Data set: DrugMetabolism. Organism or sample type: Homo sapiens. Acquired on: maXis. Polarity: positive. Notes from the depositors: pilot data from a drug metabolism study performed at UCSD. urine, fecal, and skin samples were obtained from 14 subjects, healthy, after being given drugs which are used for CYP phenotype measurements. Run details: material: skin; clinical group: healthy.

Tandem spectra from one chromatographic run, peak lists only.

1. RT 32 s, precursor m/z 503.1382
{"mz": [503.1350,341.0846,325.0887,260.0548,340.0796,344.8844,287.0504,397.0352,342.0860,157.0497,343.0230,455.1188,500.1503,255.0830,273.0815,293.1327,354.1000,115.0324,309.0656,188.1249,189.0648,265.0114], "abundance": [999,210,48,44,40,36,34,33,32,29,29,29,29,28,28,28,28,26,26,25,25,25]}

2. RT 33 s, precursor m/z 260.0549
{"mz": [260.0544,99.0339,237.0153,171.0751,97.0266,257.2447,98.9706,225.1861,142.9463,188.9843,230.0646,232.0240,113.0329,144.1130,170.8792,224.0152,224.0583], "abundance": [999,883,813,697,674,651,627,581,534,534,488,441,418,372,372,372,372]}

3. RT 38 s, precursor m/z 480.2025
{"mz": [166.0842,337.1065,120.0760,175.0523,169.0516,372.9586,163.0727,164.9169,320.0616,338.0977,350.0473,378.9539,269.0869,374.9572,375.0652,384.0349,242.1318,337.0757,167.0919,277.9042,355.0504,365.0207], "abundance": [999,663,446,116,107,101,85,75,75,75,72,72,69,69,69,69,66,66,63,63,63,63]}

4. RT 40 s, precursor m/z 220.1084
{"mz": [176.1156,220.1079,190.9538,177.1191,186.9826,105.0282,197.9260,172.0492,198.0575,177.9746,159.0906,161.0315,133.0409,121.0941,95.0574,190.9926,118.9204,193.0082,132.0964,154.9331,161.0906,176.0623], "abundance": [999,289,163,145,126,107,91,86,86,72,70,70,67,62,59,59,56,56,51,51,51,51]}

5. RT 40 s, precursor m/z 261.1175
{"mz": [134.0194,98.9790,259.0968,236.9306,163.9398,147.1075], "abundance": [999,958,958,791,750,708]}

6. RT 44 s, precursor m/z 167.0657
{"mz": [167.0667,125.9826,105.0261,163.0258,152.0392,120.0771,109.0241,120.0379,84.9536,149.0913,162.0051,117.0023], "abundance": [999,242,189,111,98,78,75,72,69,59,59,52]}

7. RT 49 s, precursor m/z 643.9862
{"mz": [602.0151,640.9815,566.5178,143.1075,320.8265,557.4612,412.9079,469.1381,492.5936,563.4686,236.9993,462.9642,135.0111,286.9133,417.0159,508.7223,596.7180,485.4408,527.0950,598.8322,315.0364,458.1106], "abundance": [999,500,428,416,404,345,333,333,333,333,297,297,262,262,262,250,250,238,238,214,202,202]}

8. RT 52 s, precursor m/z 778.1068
{"mz": [157.0795,644.0098,337.1056,622.0212,543.0621,606.8553,669.0917,295.0894,502.5520,644.7128,625.0601,397.0162,575.8087,579.1125,600.9296,233.0799,596.7919,461.4195,664.8297,488.9705,678.0107,343.0553], "abundance": [999,225,128,128,111,108,108,100,88,86,80,77,74,66,66,63,63,57,57,54,51,49]}

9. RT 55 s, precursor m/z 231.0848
{"mz": [231.0839,157.0550,221.0572,197.0630,208.9496,209.9451,155.0634,207.0524,212.0308,214.1104,184.9510,189.9553], "abundance": [999,284,267,233,224,190,181,181,181,181,172,155]}

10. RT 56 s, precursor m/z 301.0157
{"mz": [221.0600,186.0900,223.0540,222.0629,301.0131,212.9367,231.9319,268.0431,299.1774,283.0246,197.0179,210.0903,120.9837,282.1288,163.0644,142.9456,162.0751,204.0297,242.0737,257.2464,271.9713,165.0109], "abundance": [999,385,348,85,83,70,66,62,62,56,54,52,48,48,46,44,44,44,44,44,44,42]}

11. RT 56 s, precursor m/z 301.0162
{"mz": [221.0589,186.0908,223.0566,301.0149,222.0623,222.0504,204.0289,127.0344,252.0726,219.0434,187.0885,130.0627,234.1613,256.0870,279.0699,234.9220,221.0180,262.9288,283.0399,109.1004,299.0757,266.2919], "abundance": [999,260,186,179,75,65,50,49,47,45,40,37,36,33,33,28,27,26,24,23,23,21]}

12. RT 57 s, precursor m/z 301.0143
{"mz": [221.0567,186.0880,222.0630,301.0162,223.0547,157.0829,185.0810,285.0665,249.0409,263.1270,224.0595,269.9714,105.0305,262.1390,273.0776], "abundance": [999,235,159,149,128,66,38,30,22,22,22,22,20,20,20]}

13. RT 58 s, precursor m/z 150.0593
{"mz": [150.0622,129.0218,105.0312,98.9950,80.9410], "abundance": [999,397,366,180,130]}

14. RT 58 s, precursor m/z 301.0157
{"mz": [221.0584,301.0153,223.0556,186.0878,222.0594,185.0832,204.0286,157.0827,194.0492,187.0894,159.0700,258.8938], "abundance": [999,209,177,161,130,97,67,62,28,23,20,20]}

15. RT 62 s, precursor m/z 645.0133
{"mz": [645.0229,337.1059,337.0754,514.9123,158.0921,492.9846,375.9422,528.4255,390.0166,469.0797,391.0958,484.2632,551.9631,579.4722,385.1125,437.5118,313.0621,500.5107,508.9733,622.0168,338.1081,557.9592], "abundance": [999,585,573,500,487,426,402,329,317,317,304,304,304,304,292,292,268,268,256,256,244,244]}

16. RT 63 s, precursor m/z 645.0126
{"mz": [645.0215,337.1062,233.0828,455.9167,517.0499,622.0354,506.9165,195.0927,274.0099,163.0729,461.3962,432.9231,518.0090,519.4592,510.9043,382.0273,448.9694,550.1110,225.0546,365.1345,470.0171], "abundance": [999,622,386,339,302,302,245,236,226,217,217,207,207,198,189,179,179,179,170,170,160]}

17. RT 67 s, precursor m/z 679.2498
{"mz": [365.1378,337.1009,366.1442,338.1090,540.0291,528.9528,387.0119,367.1481,379.0027,501.9126,559.4528,551.8319,364.2452,572.8235,599.5131,543.9602,513.5490,581.8658,261.1151,368.1308,622.0394], "abundance": [999,621,234,180,80,62,60,56,54,54,54,52,49,47,47,45,39,39,37,34,34]}

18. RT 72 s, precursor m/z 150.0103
{"mz": [105.0296,150.0109], "abundance": [999,250]}

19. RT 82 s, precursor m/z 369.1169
{"mz": [369.1192,367.1464,294.9458,255.0228,176.9034,187.0011,255.1715,143.0797,227.0928,233.0732,367.2346,305.1317,207.0585], "abundance": [999,244,131,104,101,76,76,73,70,64,64,61,55]}

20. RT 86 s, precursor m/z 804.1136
{"mz": [183.0973,184.0995,541.9472,644.0013,251.1253,705.9654,757.9404,661.8260,395.9154,600.4803,622.0131,712.9592,503.9457,237.0752,556.5697,645.0126,420.8165,488.9105,520.8904,555.2261,566.9479,691.0123], "abundance": [999,120,100,97,87,87,84,81,78,78,74,74,71,65,65,65,61,61,61,61,61,61]}

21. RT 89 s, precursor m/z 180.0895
{"mz": [171.0847,180.0880,125.0956,162.0861,138.0560,145.0212,161.0605,151.0702,156.0373,157.0483,162.0596,157.9764], "abundance": [999,610,107,83,72,66,63,61,48,46,37,35]}

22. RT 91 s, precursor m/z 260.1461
{"mz": [180.0900,171.0819,143.1049,132.1026,125.0920,214.9321,201.1024,211.0040,143.0010,197.1053,240.8800,144.1057,228.0034,243.0640,118.9340,162.0813,199.0564,172.9515,187.0254,213.0609,161.9572,235.0923], "abundance": [999,377,275,138,105,102,98,95,85,85,85,82,82,75,69,69,69,65,65,65,62,62]}

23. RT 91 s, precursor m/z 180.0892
{"mz": [171.0839,180.0882,125.0903,162.0912,169.0244,143.1041,168.0506,142.0475,127.0482,163.1617,169.0507,151.0701,160.0173,144.0578,98.9860,157.0455,97.0952,118.0437,172.0821,177.0250,175.9766,162.0508], "abundance": [999,965,104,90,88,77,72,68,61,56,52,50,49,47,45,45,43,43,41,41,40,36]}

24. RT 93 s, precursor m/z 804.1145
{"mz": [183.0972,644.0036,184.1014,184.1259,284.1157,183.0383,516.4542,590.8837,658.3138,411.0483,182.1579,338.0172,508.1195,538.6180,553.4457,386.9485,452.8845,185.0943,422.8083,479.9593,638.0153,391.8990], "abundance": [999,165,138,52,40,36,35,35,35,33,32,32,31,31,31,29,29,28,28,28,27,25]}

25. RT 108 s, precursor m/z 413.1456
{"mz": [413.1418,251.0946,179.0730,340.9065,228.0315,323.0713,293.0962,307.0056,338.9655,386.8621,141.0792,149.0616,250.0893,251.0507,264.9768], "abundance": [999,168,85,80,69,67,64,53,53,53,51,51,51,51,48]}

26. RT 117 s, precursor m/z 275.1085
{"mz": [275.1091,269.0157,216.1289,259.1199,229.0655,230.1398,246.0644,241.0221,225.2422,113.0555,167.0683,177.9066,236.9388,212.1342,163.0761,207.0295], "abundance": [999,104,101,101,97,97,97,94,84,75,75,71,62,58,55,55]}

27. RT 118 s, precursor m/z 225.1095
{"mz": [225.1099,127.1083,207.1415,175.0347,166.1167,167.0981,170.9913,198.1375,159.9683,200.9427,149.1281,191.1006,151.1141], "abundance": [999,176,82,67,65,65,60,58,53,51,49,40,38]}

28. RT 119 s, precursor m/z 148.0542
{"mz": [105.0299,113.9619,85.0228,136.1049,134.8518], "abundance": [999,371,300,243,228]}

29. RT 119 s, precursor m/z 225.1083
{"mz": [225.1058,209.0824,215.0749,141.9573,172.9611,179.1410,121.0910,154.9377,104.9420,208.0922,131.9703,143.1059,97.0604,131.0855,184.9693], "abundance": [999,185,135,101,95,79,76,67,65,65,56,51,48,48,45]}

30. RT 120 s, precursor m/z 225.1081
{"mz": [225.1094,137.0329,207.0690,137.0885,106.0373,105.0337,91.0605,96.0710,200.9823,185.0321,111.1034], "abundance": [999,117,99,93,87,72,63,54,54,51,48]}

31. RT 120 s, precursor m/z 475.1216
{"mz": [475.1278,348.9295,181.0806,357.0521,399.1150,398.8741,244.0283,267.1188,112.0347,130.0823,109.0618,257.0646,262.9646,431.0617,378.0550,472.0956,261.1082,364.9877,458.1239,416.0674,259.0768,357.2130], "abundance": [999,110,93,93,93,87,84,84,78,75,72,70,70,70,67,67,64,64,61,55,52,49]}

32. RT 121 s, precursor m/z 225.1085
{"mz": [225.1071,214.1044,161.1060,181.0500,203.0710,105.0280,203.9709,213.9219,165.1298,207.1043,215.0751,141.9535,161.1326,198.7683,155.9700,189.1216,216.9671,208.1150], "abundance": [999,105,92,87,70,67,67,67,57,57,57,55,55,50,45,45,42,40]}

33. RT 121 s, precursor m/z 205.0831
{"mz": [205.0851,147.0410,105.0329,189.9958,133.0068,183.0584,183.9773,197.0123,185.0933], "abundance": [999,354,60,55,49,49,47,42,31]}

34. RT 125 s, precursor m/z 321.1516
{"mz": [303.1419,304.1506,221.0957,280.1716,261.1465,217.0634,231.1257,244.9873,277.1268,319.1357,240.9970,291.0811,105.0249,132.0962,139.0360,163.0251,278.0528,98.9709,276.1828,303.0747,176.0476,319.1917], "abundance": [999,136,129,110,100,91,84,84,81,81,78,78,74,74,74,74,74,71,71,71,65,65]}

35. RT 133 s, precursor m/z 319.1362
{"mz": [319.1375,290.9367,171.0947,200.1004,317.1631,177.0831,150.0571,304.0780,110.0670,133.0869,231.1970,297.0461,299.0624,189.1241,293.1331,139.0469,191.0634,197.0691,245.0269,282.1689,112.0295,209.0101], "abundance": [999,115,111,89,81,77,68,68,62,60,60,60,60,57,57,55,55,53,51,51,49,49]}

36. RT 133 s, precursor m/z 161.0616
{"mz": [161.0630,139.0536,126.0434,120.0656,105.0315,148.9783,148.0498,139.1053,151.0560,135.9411], "abundance": [999,221,105,95,74,74,67,62,54,51]}

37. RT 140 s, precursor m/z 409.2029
{"mz": [409.2023,407.1866,391.1885,233.0735,238.1545,251.1433,347.1694,322.0909,213.0952,313.0797,248.1058,354.1010,211.0878,329.1235,140.0445,188.0841,174.1474,320.0956,144.1086,251.0034,300.0572,361.1177], "abundance": [999,261,145,88,77,71,66,64,61,61,54,54,52,52,50,48,46,45,43,43,43,43]}

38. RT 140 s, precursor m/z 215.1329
{"mz": [215.1339,198.1456,155.1030,139.0960,203.0876,158.0550,99.0331,115.0729,163.0698,154.1236,103.0389,171.0884,181.0916,85.0338,181.0516,84.9576,173.9830,199.1510,167.0259], "abundance": [999,228,157,115,98,86,80,80,74,71,68,68,68,65,62,59,53,50,47]}

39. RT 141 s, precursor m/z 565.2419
{"mz": [251.1248,337.1101,563.1526,338.1040,317.0988,181.0495,251.1791,253.1377,520.1115,239.0306,450.0712,318.0566,419.0976,231.9477,379.0080,543.1165,125.0598,482.0015,167.0673,149.0555,199.0977,267.1215], "abundance": [999,306,167,124,83,77,65,61,61,59,58,56,56,54,52,52,50,50,49,47,47,45]}

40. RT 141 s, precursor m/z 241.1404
{"mz": [241.1419,126.0526,164.0760,223.1079,209.0863,115.0770,195.0952,208.0879,239.1293,205.0854,126.0945,159.0807,132.0958,211.0302,84.0353,100.0481,141.0816,207.1438,213.0576,222.0798,165.0763,165.0893], "abundance": [999,212,76,74,72,68,66,62,62,60,58,58,55,53,49,47,45,45,45,43,39,39]}

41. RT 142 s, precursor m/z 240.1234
{"mz": [240.1221,126.0521,223.1423,223.1079,197.1352,163.0411,221.0743,185.0644,121.0997,230.0718,127.0556,179.0726,85.0266,207.1416,225.0227,172.0856,193.0885,228.0061,117.0851,170.9392,195.0621,105.0365], "abundance": [999,87,81,75,73,71,65,63,57,53,49,43,41,41,41,39,35,35,33,33,33,31]}

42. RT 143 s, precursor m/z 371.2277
{"mz": [89.0550,133.0829,371.2326,177.1117,221.1402,369.1946,258.0674,369.2640,134.0864,283.1772,265.1636,159.0455,353.2109,357.9997,165.0658,335.1904,228.8791,195.1237,165.0980,178.1267,237.1056,289.1053], "abundance": [999,864,850,560,138,108,100,98,97,90,67,62,62,57,54,47,46,44,43,43,43,43]}

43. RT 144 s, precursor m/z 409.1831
{"mz": [409.1819,407.1856,249.1119,268.0984,106.0266,209.0736,250.1145,407.3047,407.1454,329.1133,235.0915,214.1160,150.0601,207.1403,263.0892,251.0860,267.1269,349.1835,188.7720,326.8403,223.0811,227.0918], "abundance": [999,910,109,107,74,66,64,60,59,51,46,45,44,44,44,42,42,42,41,41,40,40]}

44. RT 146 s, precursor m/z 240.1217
{"mz": [240.1216,163.0756,126.0542,134.9922,105.0361,164.0723,148.1084,232.0832,209.1564,203.0737,133.0816,196.1399,175.9649,222.1778,155.0691,126.0364], "abundance": [999,158,114,74,68,65,51,51,47,46,43,36,33,33,28,25]}

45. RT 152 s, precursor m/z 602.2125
{"mz": [249.1123,602.2134,267.1224,250.1148,521.6859,365.1376,521.1841,495.1536,251.1232,187.0745,237.1072,445.1708,347.1515,221.1184,268.1358,522.1843,231.0973,590.2050,249.0544,440.6613,283.1620,520.6154], "abundance": [999,313,290,270,92,77,74,55,40,38,32,32,31,30,30,29,28,28,27,27,24,24]}

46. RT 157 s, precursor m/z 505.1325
{"mz": [505.1324,209.1538,267.1547,261.1029,371.2049,503.1408,191.1439,249.0713,152.0437,149.1337,281.1382,181.0473,441.1335,285.0149,302.1024,210.1557,269.1216,293.1371,307.0058,374.1159,376.7512,497.3319], "abundance": [999,241,97,96,87,65,60,43,42,41,40,36,35,34,34,33,33,32,31,30,30,30]}

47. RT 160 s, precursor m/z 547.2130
{"mz": [337.1048,547.2111,545.2003,338.1080,445.1850,181.0455,233.0766,457.1710,303.0910,406.0932,317.1634,536.6909,106.0573,417.1641,378.1298,421.1519,139.1066,143.1063,544.3177,459.6856,182.0513,198.0085], "abundance": [999,959,176,168,120,108,98,86,82,72,70,70,66,66,62,60,58,58,58,56,54,54]}

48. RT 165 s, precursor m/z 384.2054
{"mz": [384.2053,381.7060,149.0572,280.0852,267.1213,323.1873,144.0815,127.0737,382.2264,382.1870,324.0998,312.0473,105.0615,151.1012,176.0980,324.1952,339.1459,278.1066,305.0904,345.6740,190.0522,177.1195], "abundance": [999,72,71,57,50,50,37,33,33,30,30,29,28,28,28,28,27,26,26,25,24,23]}

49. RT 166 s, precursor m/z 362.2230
{"mz": [89.0546,137.0562,177.1108,134.0857,133.0800,199.1251,181.0453,307.0854,360.1624,213.1678,133.0611,167.0678,242.0747,339.6611,220.0499,131.0783,309.0703,155.0963,334.3063,140.1205,293.8203,117.0892], "abundance": [999,606,437,343,325,319,244,244,244,237,231,225,206,206,200,194,194,187,187,181,181,169]}

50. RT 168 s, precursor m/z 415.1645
{"mz": [415.1651,263.0815,245.0682,133.0817,89.0549,227.0573,177.1096,166.0917,264.0807,188.1038,209.0429,210.1151,155.0941,243.1512,211.0888,413.2042,246.0775,144.0739,261.0460,199.1252,265.1639,167.0786], "abundance": [999,544,411,380,218,208,172,157,89,86,77,71,65,62,60,59,57,53,52,46,42,38]}

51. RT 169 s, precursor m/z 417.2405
{"mz": [89.0557,166.0871,263.0739,133.0850,144.0751,245.0688,415.1644,188.1004,177.1098,227.0629,233.0763,167.0668,210.1181,401.1601,211.0984,337.1139,221.1365,415.0984,102.0637,155.1001,269.1116,163.0388], "abundance": [999,878,669,596,468,420,407,340,310,202,202,179,179,166,163,163,141,138,135,135,135,128]}

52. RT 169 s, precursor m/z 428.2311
{"mz": [428.2306,425.7216,425.2203,426.2229,177.1105,232.0674,233.0770,166.0899,255.1068,189.1075,261.1048,316.0710,382.2029,277.0928,279.1195,395.2229,299.1449,333.1255,368.1513,95.0442,232.1254,265.1362], "abundance": [999,76,52,49,44,40,38,37,35,23,21,21,20,20,19,19,19,19,19,18,18,18]}

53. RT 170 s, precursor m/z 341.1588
{"mz": [169.0466,170.0541,163.0719,339.1753,341.1576,171.0607,167.0677,181.0494,291.1220,141.0519,125.0544,183.0651,294.1367,263.1267,267.1414,339.1090,339.2090,245.1106,197.8710,182.0507,248.0999,292.1240], "abundance": [999,824,304,212,135,132,117,95,91,73,71,65,65,62,56,53,53,50,49,47,47,47]}

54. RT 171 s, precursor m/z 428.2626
{"mz": [89.0556,133.0808,177.1122,146.0917,221.1394,243.1530,199.1273,168.1134,190.1201,222.1442,425.7193,131.0636,80.0475,337.1714,356.2469,265.1819,90.0564,117.0897,210.0881,229.1509,426.2127,164.0967], "abundance": [999,913,482,418,246,207,204,179,175,121,121,115,112,112,112,105,96,96,96,96,89,86]}

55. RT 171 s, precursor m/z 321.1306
{"mz": [321.1302,181.0458,319.1507,313.0666,219.0185,237.0314,263.7030,251.0791,268.1940,129.0712,175.1147,245.1407,278.0786,151.0369,256.8329,301.1654,166.0894,226.9512,257.1559,188.0709,287.1754,303.2016], "abundance": [999,333,260,86,74,60,60,58,56,54,54,54,54,52,50,50,48,48,48,47,47,47]}

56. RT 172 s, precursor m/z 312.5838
{"mz": [149.0576,279.1385,297.1465,223.0737,237.0903,181.0456,105.0304,211.0731,225.0871,199.0746,251.1094,280.1412,209.1138,237.1261,121.0970,235.0832,169.0505,236.0504,213.0921,234.1221,295.0490,216.1809], "abundance": [999,313,310,287,154,137,126,126,109,98,98,98,73,70,64,64,56,56,51,50,50,48]}

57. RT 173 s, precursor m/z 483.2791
{"mz": [133.0824,188.1013,89.0552,144.0732,166.0892,177.1106,210.1157,483.2839,481.2735,221.1370,232.1259,233.1333,254.1444,472.2965,107.0654,276.1606,134.0875,481.2224,265.1626,243.1467,283.1555,327.2055], "abundance": [999,808,734,716,543,505,271,263,232,203,177,154,111,106,100,94,88,86,82,77,77,77]}

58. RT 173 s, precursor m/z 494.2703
{"mz": [494.2698,151.0351,491.2616,313.0943,295.0835,169.0479,89.0549,185.0804,188.1020,491.7629,133.0849,144.0719,484.2727,491.1362,492.2568,483.2742,491.8036,166.0895,368.1534,270.1493,257.1474,483.7733], "abundance": [999,89,58,45,42,39,36,32,29,29,25,21,20,18,18,14,14,14,13,12,12,12]}

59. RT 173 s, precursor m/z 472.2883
{"mz": [133.0821,177.1118,89.0561,155.0964,199.1222,124.0782,469.2401,221.1373,146.0943,87.0406,469.7453,102.0611,178.1183,80.0465,297.1517,207.0759,279.0840,342.0919,169.0636,185.0716,211.0718,266.0958], "abundance": [999,725,612,319,249,227,170,166,159,127,125,110,100,85,77,68,62,62,60,60,59,59]}

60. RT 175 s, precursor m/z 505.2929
{"mz": [313.0587,295.0497,166.0862,144.0754,89.0547,210.1138,459.1329,221.1402,233.0801,285.0656,133.0812,188.1003,296.0526,197.0168,178.9999,232.1280,293.1404,293.1714,286.0628,314.0627,225.1463,199.1158], "abundance": [999,994,498,451,358,291,266,264,253,244,192,190,181,150,138,132,132,121,119,119,118,114]}

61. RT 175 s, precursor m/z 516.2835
{"mz": [516.2840,209.1526,191.1421,513.7753,513.2739,133.0837,149.0564,151.1065,121.1001,233.0787,408.1532,307.1131,149.1274,163.1470,305.1028,150.1330,125.0881,207.1370,193.0830,307.1551,514.2735,210.1611], "abundance": [999,204,91,78,62,61,45,42,41,38,34,31,30,29,29,28,27,26,26,26,25,24]}

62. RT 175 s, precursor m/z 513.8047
{"mz": [209.1528,191.1416,233.0778,283.0255,300.9947,133.0850,181.0493,211.1670,166.0838,302.9907,265.0125,408.1471,302.0007,512.2591,89.0553,505.8022,151.1069,102.0633,305.1072,234.0758,239.0009,153.0868], "abundance": [999,600,516,397,343,226,205,196,194,186,181,159,154,137,127,117,108,105,105,98,95,90]}

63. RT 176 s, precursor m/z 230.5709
{"mz": [105.0298,215.0218,197.0107,149.0574,163.0256,225.0627,178.9987,207.0535,150.0624,160.9891,106.0339,181.0374,145.0166,212.1008,217.0265,151.0627,89.0533], "abundance": [999,551,340,263,212,177,170,138,135,131,90,86,42,25,24,24,23]}
